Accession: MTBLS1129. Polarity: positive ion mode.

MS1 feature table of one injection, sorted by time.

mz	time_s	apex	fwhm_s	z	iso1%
207.124	162	2.9e3	3	-	-
830.194	162	2.8e3	3	-	-
541.285	162	2.5e3	2	-	-
830.796	162	2.5e3	3	-	-
948.461	163	2.0e4	2	1	10
777.632	163	1.7e4	2	2	138
948.211	163	1.5e4	2	2	104
759.373	163	1.4e4	2	-	-
758.573	163	1.0e4	2	-	-
948.960	163	9.4e3	2	-	-
759.572	163	8.0e3	2	-	-
766.561	163	6.1e3	2	-	-
947.962	163	6.1e3	2	-	-
766.360	163	5.5e3	2	1	27
766.760	163	4.8e3	2	-	-
957.946	163	4.3e3	3	2	63
957.697	163	3.6e3	2	2	99
766.960	163	3.2e3	2	-	-
793.379	163	2.6e3	3	-	-
793.184	163	2.5e3	3	-	-
393.757	163	2.5e3	2	2	47
147.091	163	1.4e4	4	-	-
245.914	163	2.4e3	3	-	-
129.979	163	3.3e3	88	-	-
512.258	164	7.3e3	2	-	-
749.372	164	5.5e3	2	2	52
749.124	164	4.2e3	2	2	89
681.672	164	1.8e4	2	3	110
622.321	164	9.5e3	2	-	-
622.071	164	7.4e3	2	2	101
521.242	164	5.5e3	2	2	34
498.060	164	4.9e3	2	-	-
520.991	164	4.6e3	2	2	78
694.323	164	4.0e3	2	3	112
498.260	164	3.5e3	2	-	-
497.858	164	3.2e3	2	-	-
524.609	164	3.2e3	2	3	78
491.932	164	3.6e3	2	3	73
272.936	165	9.5e3	3	-	-
622.800	165	8.8e3	2	2	66
394.872	165	4.9e3	2	3	51
478.488	165	1.2e4	2	-	-
478.237	165	1.0e4	2	2	56
413.882	165	6.4e3	3	3	62
400.583	165	4.1e3	2	3	62
620.320	165	2.8e3	2	2	60
478.987	165	2.8e3	2	-	-
241.995	165	2.4e3	3	-	-
437.235	165	1.9e4	2	1	18
415.254	165	6.3e3	2	1	20
637.313	165	5.3e3	2	3	112
431.028	165	2.7e3	2	-	-
538.782	166	9.9e3	2	-	-
538.533	166	8.5e3	2	2	78
431.230	166	3.4e3	2	-	-
300.199	166	9.5e3	3	2	36
263.138	166	7.9e3	2	-	-
291.164	166	6.6e3	2	2	34
365.865	166	4.8e3	2	3	53
788.885	166	4.6e3	2	2	76
548.292	166	4.5e3	2	2	55
724.377	166	3.1e3	3	1	51
524.199	166	2.6e3	2	-	-
360.237	166	4.7e3	2	-	-
869.606	166	4.4e3	3	1	69
384.870	166	2.8e3	2	3	61
276.157	167	1.8e4	2	2	29
870.179	167	6.9e3	2	-	-
870.038	167	6.7e3	3	-	-
869.895	167	6.3e3	3	1	24
870.320	167	5.5e3	2	-	-
869.748	167	5.0e3	3	1	41
870.470	167	4.1e3	3	-	-
551.308	167	3.1e3	2	-	-
869.459	167	2.5e3	3	-	-
416.200	167	7.6e3	2	2	41
356.684	167	6.6e3	2	2	39
218.974	167	2.9e3	10	-	-
680.359	167	2.5e3	2	-	-
443.424	167	1.3e4	2	-	-
444.025	167	4.8e3	2	-	-
793.442	167	4.6e3	3	1	42
554.779	167	3.1e3	2	-	-
277.802	167	2.9e3	2	-	-
583.309	167	2.9e3	2	3	76
443.625	167	1.6e4	2	-	-
248.223	167	1.4e4	2	-	-
443.825	167	1.1e4	2	-	-
554.278	167	9.8e3	2	-	-
554.027	167	8.8e3	2	2	73
369.856	167	6.7e3	2	3	34
369.689	167	5.7e3	2	3	80
441.785	167	3.6e3	3	2	60
738.364	167	2.9e3	2	3	120
563.767	167	2.7e3	2	2	37
274.965	168	3.6e3	4	-	-
245.138	168	3.2e3	2	-	-
583.298	168	3.9e3	2	-	-
241.999	168	2.6e3	8	-	-
245.917	168	2.5e3	2	-	-
